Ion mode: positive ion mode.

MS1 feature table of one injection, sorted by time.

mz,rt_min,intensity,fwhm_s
247.870,18.24,1.6e1,4
148.986,18.24,6.1e0,3
410.800,18.24,6.1e0,5
156.969,18.25,2.0e1,4
112.018,18.25,1.5e1,4
163.936,18.25,7.1e0,5
183.991,18.25,6.5e0,6
102.094,18.25,3.0e0,4
105.977,18.25,3.0e0,4
217.858,18.26,1.4e1,5
147.967,18.26,8.1e0,4
218.860,18.26,7.1e0,4
122.965,18.26,3.0e0,3
459.708,18.26,3.0e0,4
117.937,18.27,2.1e1,20
131.934,18.27,9.1e0,5
409.789,18.27,9.1e0,4
241.885,18.27,2.0e1,5
165.986,18.27,4.1e0,5
416.744,18.27,3.1e0,5
261.879,18.28,1.5e1,5
107.960,18.28,7.1e0,4
145.935,18.29,3.5e1,7
191.963,18.29,2.0e0,4
111.975,18.30,3.8e1,6
103.965,18.30,4.1e0,4
362.788,18.30,4.1e0,3
332.872,18.31,4.1e0,5
218.870,18.31,3.4e0,4
263.868,18.32,2.6e1,5
140.991,18.32,1.0e1,4
110.966,18.32,4.1e0,4
275.900,18.33,1.1e1,3
318.797,18.33,1.1e1,5
234.946,18.33,9.1e0,3
116.951,18.33,4.1e0,5
158.005,18.33,1.4e1,4
102.093,18.33,5.1e0,5
107.955,18.33,5.1e0,4
100.931,18.34,8.1e0,9
127.454,18.34,3.0e0,5
114.971,18.35,3.1e1,8
274.883,18.35,6.1e0,4
672.633,18.35,3.0e0,2
303.893,18.36,1.6e1,4
101.965,18.37,5.1e0,6
160.967,18.38,6.1e0,4
102.015,18.38,6.1e0,6
100.015,18.38,6.0e0,2
185.923,18.38,7.1e0,6
281.051,18.38,5.5e0,4
138.979,18.39,6.1e0,3
244.876,18.40,1.5e1,2
100.510,18.40,7.0e0,6
179.071,18.40,6.1e0,3
363.801,18.42,1.5e1,4
126.962,18.44,9.2e0,5
275.896,18.44,9.2e0,5
217.870,18.44,7.1e0,4
115.966,18.45,1.4e1,7
304.896,18.45,1.1e1,5
338.839,18.45,6.1e0,4
101.961,18.46,4.1e0,3
105.960,18.47,5.1e0,5
172.003,18.47,3.0e0,3
131.968,18.48,7.4e0,7
408.785,18.49,2.1e1,6
100.932,18.49,6.1e0,7
118.946,18.50,2.4e1,9
263.869,18.50,2.2e1,3
195.929,18.50,5.1e0,3
182.982,18.51,2.1e1,4
126.969,18.51,7.1e0,5
149.030,18.51,2.0e0,6
106.993,18.51,2.0e0,3
414.764,18.52,9.1e0,6
361.790,18.52,4.7e0,4
305.852,18.52,3.3e0,2
409.795,18.53,4.1e0,3
143.963,18.55,3.7e1,9
102.010,18.55,5.1e0,4
163.945,18.55,9.1e0,7
210.922,18.55,3.0e0,4
183.977,18.55,3.0e0,7
158.007,18.57,1.4e1,3
241.887,18.57,1.3e1,4
149.955,18.58,8.1e0,4
144.957,18.58,4.1e0,3
117.939,18.59,2.8e1,16
159.968,18.59,2.6e1,12
235.878,18.59,1.0e1,5
111.024,18.60,6.1e0,5
125.963,18.62,4.1e0,7
114.971,18.63,1.8e1,5
414.752,18.65,6.1e0,4
142.967,18.65,3.3e1,4
107.950,18.66,1.4e1,3
287.900,18.66,1.1e1,5
102.092,18.66,4.1e0,4
137.968,18.67,5.1e0,7
139.965,18.68,3.2e1,6
149.021,18.69,2.0e0,4
107.955,18.70,1.4e1,5
115.973,18.70,9.1e0,8
263.873,18.71,1.4e1,4
246.865,18.71,2.3e1,7
125.964,18.71,4.1e0,5
146.935,18.73,1.6e1,4
154.963,18.74,1.1e1,6
163.947,18.74,1.0e1,4
117.940,18.75,2.6e1,4
135.948,18.75,2.4e1,17
107.952,18.75,1.3e1,6
116.958,18.75,4.1e0,6
100.933,18.76,1.4e1,7
111.973,18.76,1.0e1,5
126.973,18.76,5.1e0,5
142.960,18.76,2.3e1,4
158.011,18.77,4.1e0,5
129.956,18.77,4.1e0,3
512.825,18.78,4.1e0,3
179.072,18.78,3.0e0,4
156.973,18.79,9.1e0,5
153.956,18.80,3.0e0,3
246.869,18.81,1.8e1,6
414.765,18.82,5.1e0,4
129.046,18.82,4.1e0,6
124.958,18.82,5.1e0,5
128.032,18.82,3.0e0,5
140.997,18.83,5.1e0,6
147.058,18.83,2.0e0,4
471.801,18.84,3.2e0,2
264.891,18.85,2.0e0,5
139.028,18.87,8.0e0,5
512.836,18.89,5.9e0,3
140.958,18.89,5.1e0,6
149.959,18.90,6.1e0,7
101.049,18.91,3.0e0,5
258.891,18.92,2.0e1,4
154.968,18.92,7.1e0,6
281.061,18.93,9.1e0,5
263.861,18.93,1.7e1,4
102.096,18.93,5.1e0,3
186.962,18.94,2.9e1,8
436.344,18.94,3.0e0,5
208.942,18.95,2.0e0,3
142.964,18.96,1.6e1,5
111.964,18.96,5.1e0,4
159.969,18.97,1.3e1,5
453.788,18.97,1.0e1,4
262.859,18.97,1.0e1,4
102.013,18.97,2.0e0,3
163.943,18.98,1.6e1,6
107.952,18.98,1.5e1,5
408.789,18.98,8.2e0,4
171.146,18.99,5.1e0,4
263.874,19.01,1.2e1,4
116.946,19.02,7.1e0,3
130.969,19.04,3.1e1,7
186.959,19.04,2.7e1,7
258.891,19.04,2.0e1,12
112.963,19.04,6.1e0,4
130.011,19.04,3.0e0,2
106.994,19.05,3.0e0,5
117.937,19.08,2.9e1,14
163.946,19.09,1.7e1,7
135.948,19.10,3.1e1,16
193.918,19.10,4.1e0,4
281.058,19.11,4.1e0,6
107.958,19.12,1.1e1,6
140.962,19.14,5.2e0,5
297.109,19.14,4.1e0,4
161.972,19.14,3.0e0,4
142.964,19.15,1.6e1,13
246.860,19.15,7.1e0,5
114.977,19.17,6.5e0,3
112.959,19.18,9.1e0,7
236.953,19.19,5.1e0,3
101.963,19.20,5.1e0,3
139.027,19.22,4.1e0,2
105.961,19.23,3.0e0,5
143.961,19.24,2.3e1,15
159.966,19.24,1.3e1,4
131.938,19.24,4.8e0,5
161.965,19.24,3.0e0,4
135.951,19.25,3.0e1,6
282.046,19.25,3.0e0,5
145.932,19.26,3.4e1,16
195.925,19.26,1.0e1,5
101.963,19.27,6.1e0,3
281.068,19.27,3.0e0,4
186.961,19.28,2.6e1,5
114.972,19.28,8.1e0,4
133.947,19.28,2.0e0,7
100.934,19.29,9.4e0,3
149.954,19.29,7.1e0,4
112.961,19.29,5.1e0,5
125.963,19.30,4.1e0,2
262.849,19.31,5.4e0,6
107.955,19.32,1.6e1,8
106.991,19.33,6.1e0,5
141.007,19.34,4.1e0,6
102.008,19.34,3.0e0,4
179.072,19.36,3.0e0,4
116.933,19.36,2.0e0,5
130.012,19.37,4.1e0,4
111.970,19.38,3.0e0,2
195.918,19.39,7.1e0,4
163.944,19.40,1.5e1,10
263.876,19.40,1.3e1,3
106.996,19.41,4.1e0,6
118.948,19.42,2.6e1,4
101.955,19.42,5.8e0,5
112.967,19.45,5.1e0,6
